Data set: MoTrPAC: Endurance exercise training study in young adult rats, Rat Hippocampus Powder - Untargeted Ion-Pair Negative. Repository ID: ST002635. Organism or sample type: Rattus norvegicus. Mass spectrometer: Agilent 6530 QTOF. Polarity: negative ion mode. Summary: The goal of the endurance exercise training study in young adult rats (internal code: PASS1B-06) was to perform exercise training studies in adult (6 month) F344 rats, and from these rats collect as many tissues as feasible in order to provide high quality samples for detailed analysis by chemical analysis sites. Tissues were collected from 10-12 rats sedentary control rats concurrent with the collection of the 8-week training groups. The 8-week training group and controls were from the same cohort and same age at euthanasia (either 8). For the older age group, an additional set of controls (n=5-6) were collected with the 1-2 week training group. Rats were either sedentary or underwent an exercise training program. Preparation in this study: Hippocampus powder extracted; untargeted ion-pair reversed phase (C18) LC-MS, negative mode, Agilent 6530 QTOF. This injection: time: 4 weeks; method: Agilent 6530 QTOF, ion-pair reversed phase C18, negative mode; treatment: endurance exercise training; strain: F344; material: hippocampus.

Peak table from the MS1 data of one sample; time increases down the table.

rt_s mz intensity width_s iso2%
362 744.759 4.1e3 9 -
362 630.817 4.1e3 7 -
362 532.841 3.2e3 8 -
362 956.975 3.1e3 20 -
362 956.680 1.1e3 8 -
363 842.736 3.3e3 7 -
363 646.783 2.2e3 9 -
363 858.699 1.3e3 7 -
364 750.777 2.4e3 8 -
364 962.694 1.0e3 9 -
365 611.145 1.5e3 13 -
366 864.719 1.9e3 8 -
366 652.801 1.2e3 8 -
367 553.139 1.6e3 5 -
367 153.868 1.0e3 16 -
367 132.901 9.2e2 12 -
368 135.895 1.7e3 16 -
369 124.992 2.0e3 6 -
370 694.893 2.0e3 8 -
370 906.812 1.3e3 4 -
371 574.936 1.8e3 5 -
371 954.924 1.1e3 5 -
372 476.958 1.9e3 8 -
372 596.916 1.6e3 6 -
372 970.888 1.4e3 7 -
372 590.900 9.7e2 8 -
372 456.012 9.6e2 14 -
372 485.099 9.0e2 8 -
373 136.892 3.8e3 15 -
373 1018.997 2.7e3 7 -
373 856.947 2.4e3 7 -
373 850.930 1.6e3 9 -
373 808.835 1.4e3 7 -
373 476.961 1.3e3 12 -
373 752.953 1.2e3 12 -
373 814.854 1.1e3 6 -
373 498.937 1.0e3 4 -
374 758.970 3.1e3 8 -
374 1138.960 1.6e3 7 -
374 878.930 1.6e3 5 -
374 976.906 1.5e3 6 -
374 1034.966 1.4e3 13 -
374 872.913 1.3e3 7 -
375 921.022 4.1e3 7 -
375 736.988 2.5e3 9 -
375 899.041 2.4e3 12 -
375 1181.052 1.8e3 7 -
375 356.999 1.8e3 9 -
375 1040.982 1.5e3 6 -
375 1132.941 1.2e3 13 -
375 525.073 1.1e3 4 -
375 196.894 1.1e3 12 -
375 1197.014 9.9e2 9 -
376 1083.075 3.3e3 6 20
376 915.005 1.9e3 8 -
376 1012.983 1.4e3 12 -
376 654.977 1.4e3 12 -
376 958.977 1.3e3 7 -
376 817.031 1.3e3 7 -
376 1175.033 1.2e3 9 -
376 774.937 1.0e3 14 -
376 523.100 1.0e3 4 -
376 178.883 9.1e2 5 -
377 823.045 2.0e3 8 -
377 640.013 1.2e3 14 -
377 1077.063 1.2e3 6 -
377 936.993 9.9e2 12 -
377 943.002 9.8e2 10 -
379 358.948 1.4e3 11 -
381 780.949 9.5e2 15 -
382 660.992 1.4e3 9 -
383 243.968 1.8e3 9 -
387 406.318 1.2e3 9 -
390 419.048 1.4e3 10 -
390 531.062 1.1e3 6 -
390 328.938 1.0e3 9 -
393 489.043 3.7e3 7 -
393 89.025 3.6e3 13 -
393 771.051 1.0e3 10 -
393 371.035 9.8e2 9 -
393 229.011 9.3e2 9 -
394 831.074 1.7e3 7 -
394 861.083 1.3e3 5 -
394 758.973 1.2e3 7 -
394 601.051 1.1e3 9 -
394 669.019 1.0e3 7 -
394 691.003 9.8e2 6 -
394 511.025 9.4e2 9 -
395 135.030 1.4e3 7 -
395 499.012 1.1e3 8 -
395 289.033 1.0e3 10 -
395 609.083 9.6e2 9 -
396 525.073 3.9e3 5 -
396 358.948 3.4e3 5 -
396 801.063 3.3e3 7 -
396 541.035 3.3e3 8 -
396 579.073 2.9e3 7 -
396 660.995 2.0e3 6 -
396 921.023 1.9e3 5 -
396 823.047 1.8e3 6 -
396 639.011 1.8e3 7 -
396 571.042 1.5e3 8 -
396 943.008 1.4e3 7 -
396 807.084 1.3e3 7 -
396 1040.976 1.3e3 5 -
396 547.054 1.2e3 6 -
396 780.952 1.2e3 5 -
396 178.884 1.2e3 8 -
396 1083.072 1.1e3 7 -
396 878.925 1.1e3 5 -
396 1037.938 1.1e3 8 -
396 936.992 1.1e3 6 -
396 555.084 1.0e3 6 -
396 853.056 1.0e3 5 -
396 1062.961 1.0e3 4 -
396 505.031 9.3e2 6 -
397 483.049 1.7e3 8 -
397 543.096 1.5e3 5 -
397 485.095 1.1e3 6 -
397 116.929 1.1e3 11 -
397 59.015 1.0e3 17 -
397 490.994 9.2e2 5 -
398 203.082 1.9e3 4 -
398 283.067 1.6e3 5 -
398 201.038 1.4e3 7 -
398 563.020 1.1e3 6 -
398 774.935 9.2e2 9 -
399 854.985 1.0e3 5 -
400 713.047 2.0e3 8 -
400 96.970 1.6e3 15 -
400 833.002 1.1e3 8 -
400 760.953 9.2e2 7 -
401 453.019 2.1e3 10 -
401 550.995 1.9e3 5 -
401 477.016 1.7e3 10 -
401 907.041 1.5e3 7 -
401 678.959 1.4e3 10 -
401 491.055 1.4e3 7 -
401 641.002 1.3e3 8 -
401 872.951 1.2e3 8 -
401 766.969 1.2e3 6 -
401 1052.946 1.2e3 15 -
401 929.021 1.1e3 7 -
401 1126.965 1.1e3 8 -
402 647.016 1.9e3 9 -
402 1044.963 1.8e3 10 -
402 841.009 1.6e3 9 -
402 932.970 1.4e3 7 -
402 866.936 1.3e3 7 -
402 938.982 1.3e3 8 -
402 1101.036 1.2e3 5 -
402 471.001 9.8e2 8 -
403 844.955 2.0e3 9 -
403 1104.985 1.9e3 6 -
403 1110.996 1.8e3 8 -
403 650.960 1.6e3 9 -
403 744.988 1.5e3 9 -
403 723.009 1.4e3 8 -
403 1136.932 1.4e3 8 -
403 664.993 1.4e3 8 -
403 1120.969 1.4e3 7 -
403 910.991 9.9e2 7 -
403 1034.987 9.1e2 17 -
404 1185.036 3.5e3 7 -
404 1179.019 3.1e3 6 -
404 917.002 2.4e3 9 -
404 574.965 1.6e3 9 -
404 813.015 1.4e3 7 -
404 1079.055 1.4e3 7 -
404 1163.052 1.4e3 6 -
404 885.061 1.4e3 11 -
404 834.995 1.3e3 7 -
404 1130.960 1.2e3 7 -
404 768.959 1.0e3 7 -
405 1075.038 4.2e3 5 -
405 472.063 4.1e3 7 -
405 1013.022 2.5e3 9 -
405 1007.010 2.3e3 7 -
405 822.972 2.1e3 8 -
405 1001.000 2.0e3 6 -
405 985.025 1.9e3 5 -
405 1188.982 1.9e3 5 -
405 994.986 1.6e3 6 -
405 440.993 1.5e3 7 -
405 666.058 1.5e3 6 -
405 936.966 1.4e3 6 -
405 754.953 1.3e3 9 -
405 1114.956 1.1e3 4 -
405 1054.924 1.0e3 4 -
405 658.972 1.0e3 7 -
405 1028.988 9.7e2 7 -
405 1116.984 9.6e2 5 -
405 1039.939 9.3e2 8 -
406 746.979 4.2e3 7 -
406 634.992 4.2e3 8 -
406 552.983 3.6e3 9 -
406 1119.001 3.0e3 7 -
406 1016.971 3.0e3 8 -
406 1194.997 2.7e3 7 -
406 1069.020 2.5e3 5 -
406 1108.980 2.1e3 5 -
406 1134.968 1.8e3 11 -
406 570.953 1.6e3 6 -
406 742.968 1.6e3 6 -
406 341.005 1.5e3 7 -
406 1132.971 1.2e3 9 -
406 1037.934 1.2e3 19 -
406 592.936 1.2e3 7 -
406 398.940 1.1e3 5 -
406 958.949 1.0e3 6 -
406 570.281 1.0e3 7 -
406 1024.985 9.4e2 12 -
406 1056.919 8.9e2 7 -
407 462.979 3.7e3 9 -
407 656.975 3.3e3 10 -
407 78.960 3.1e3 10 -
407 752.994 3.0e3 9 -
407 1038.949 2.6e3 9 -
407 940.975 2.5e3 7 -
407 946.987 1.9e3 8 -
407 300.049 1.9e3 19 -
407 1051.949 1.8e3 15 -
407 672.941 1.6e3 10 -
407 484.958 1.4e3 8 -
407 942.935 1.3e3 7 -
407 1142.946 1.2e3 9 -
407 838.072 1.1e3 5 -
407 580.981 1.1e3 8 -
408 389.097 3.7e3 5 -
408 850.970 3.1e3 9 -
408 386.985 1.8e3 9 -
408 411.079 1.1e3 4 -
408 1060.936 1.0e3 8 -
409 688.050 4.2e3 5 -
409 792.042 4.0e3 6 -
409 1039.097 3.3e3 5 -
409 760.097 3.1e3 5 -
409 986.035 2.4e3 5 -
409 1076.042 2.1e3 6 -
409 965.068 1.6e3 11 -
409 1061.080 1.5e3 12 -
409 1032.075 1.5e3 4 -
409 982.021 1.5e3 22 -
409 958.035 1.4e3 5 -
410 516.039 3.9e3 4 -
410 1099.123 3.6e3 6 -
410 921.097 2.9e3 4 -
410 588.086 2.4e3 4 -
410 1196.148 2.3e3 4 -
410 949.094 2.2e3 5 -
410 1024.134 1.9e3 6 -
410 1190.135 1.8e3 5 -
410 771.066 1.5e3 5 -
410 860.056 1.4e3 6 -
411 905.131 3.4e3 5 -
411 1114.238 3.4e3 5 -
411 1130.201 3.1e3 5 -
411 851.117 2.6e3 4 -
411 841.091 2.4e3 5 -
411 1170.161 2.3e3 8 75
411 580.121 2.1e3 5 -
411 1192.143 1.9e3 7 -
411 1154.186 1.8e3 5 -
411 843.088 1.6e3 4 -
411 1176.168 1.6e3 5 -
411 324.087 1.4e3 9 -
411 1189.756 1.4e3 7 -
411 863.070 1.4e3 9 -
411 1126.214 9.9e2 6 -
412 1160.293 2.9e3 6 -
412 1181.767 2.7e3 4 -
412 1084.167 2.6e3 6 -
412 1096.122 1.6e3 8 -
412 1144.756 1.5e3 5 -
412 895.169 1.4e3 8 -
412 735.054 1.4e3 5 -
412 1020.124 1.4e3 7 -
412 853.081 1.2e3 9 -
412 325.990 1.2e3 6 -
412 407.006 1.2e3 7 -
413 1170.781 3.3e3 4 -
413 1084.776 2.8e3 5 -
413 666.076 2.0e3 6 -
413 288.067 2.0e3 6 -
413 1124.272 1.8e3 4 -
413 691.061 1.7e3 10 -
413 128.036 1.6e3 8 -
413 739.039 1.6e3 6 -
413 160.008 1.5e3 5 -
413 920.242 1.5e3 5 -
413 1095.766 1.5e3 4 -
413 1104.746 1.3e3 6 -
413 508.101 1.3e3 10 -
413 740.035 1.3e3 8 -
413 693.059 1.1e3 6 -
413 767.057 1.0e3 6 -
414 749.086 3.7e3 10 -
414 1040.201 3.6e3 6 -
414 1073.784 2.7e3 5 -
414 1122.772 2.5e3 5 -
414 129.020 2.1e3 7 -
414 143.047 2.1e3 9 -
414 741.037 2.0e3 7 -
414 1134.257 1.6e3 6 -
414 667.080 1.5e3 8 -
415 191.020 4.2e3 6 -
415 406.002 3.7e3 11 -
415 1037.198 3.6e3 7 28
415 1092.168 2.8e3 6 -
415 1133.758 2.5e3 6 -
415 1054.217 1.9e3 5 -
415 612.065 1.8e3 8 -
415 520.092 1.7e3 6 -
415 1140.769 1.7e3 4 -
415 254.078 1.5e3 6 -
415 805.140 1.4e3 5 -
415 495.082 1.0e3 6 -
416 730.114 4.1e3 7 -
416 476.076 3.8e3 10 -
416 1098.180 3.8e3 6 -
416 941.130 3.0e3 8 -
416 110.986 2.8e3 11 -
416 1070.181 2.8e3 6 -
416 1059.178 2.0e3 9 -
416 979.084 1.7e3 4 -
416 936.196 1.7e3 9 -
416 667.128 1.3e3 8 -
416 957.095 1.2e3 7 -
416 861.073 1.1e3 12 -
416 361.997 1.1e3 10 -
416 1120.162 1.0e3 4 -
417 552.043 4.3e3 7 -
417 903.092 3.5e3 6 -
417 456.018 2.8e3 7 -
417 785.083 2.6e3 7 -
417 875.091 2.4e3 5 -
417 1001.069 2.0e3 5 -
417 1188.194 2.0e3 4 -
417 629.117 2.0e3 6 -
417 634.046 1.7e3 6 -
417 791.099 1.7e3 7 -
417 473.987 1.5e3 4 -
417 1132.116 1.5e3 6 -
417 889.077 1.5e3 5 -
417 621.148 1.4e3 6 -
417 919.055 1.4e3 5 -
417 560.011 1.3e3 7 -
417 803.053 1.3e3 6 -
417 963.112 1.3e3 6 -
417 746.040 1.3e3 9 -
417 1127.082 1.2e3 5 -
417 1143.046 1.2e3 5 -
417 498.056 1.2e3 11 -
417 915.044 1.2e3 4 -
417 719.956 1.1e3 7 -
417 865.161 9.6e2 6 -
417 807.065 9.5e2 7 -
417 1037.070 9.1e2 7 -
418 568.011 4.2e3 7 -
418 462.034 3.8e3 7 -
418 1015.086 3.1e3 5 -
418 210.911 2.7e3 10 -
418 680.002 2.2e3 5 -
418 1031.050 2.2e3 4 -
418 589.992 2.0e3 7 -
418 753.181 1.7e3 11 -
418 708.000 1.7e3 7 -
418 995.052 1.7e3 4 -
418 791.989 1.6e3 6 -
418 553.997 1.5e3 5 -
418 607.963 1.3e3 5 -
418 1009.068 1.3e3 5 -
418 1129.029 1.2e3 5 -
418 1149.064 1.2e3 5 -
418 1165.027 1.1e3 7 -
418 665.986 1.1e3 6 -
418 732.021 8.9e2 9 -
419 1031.990 3.9e3 9 -
419 672.002 3.0e3 5 -
419 813.976 2.8e3 5 -
419 819.994 2.7e3 6 -
419 701.987 2.1e3 5 -
419 933.936 1.8e3 4 -
419 805.978 1.8e3 8 -
419 372.918 1.7e3 5 -
419 558.079 1.4e3 12 -
419 596.011 1.4e3 9 -
419 550.950 1.3e3 4 -
419 798.018 1.0e3 5 -
419 783.992 1.0e3 5 -
419 693.985 9.6e2 5 -
420 446.098 3.0e3 9 -
420 490.930 2.9e3 7 -
420 484.911 2.6e3 5 -
420 596.903 2.5e3 6 -
420 244.960 2.5e3 6 -
420 356.954 1.9e3 6 -
420 178.885 1.9e3 8 -
420 96.970 1.8e3 8 -
420 947.953 1.6e3 5 -
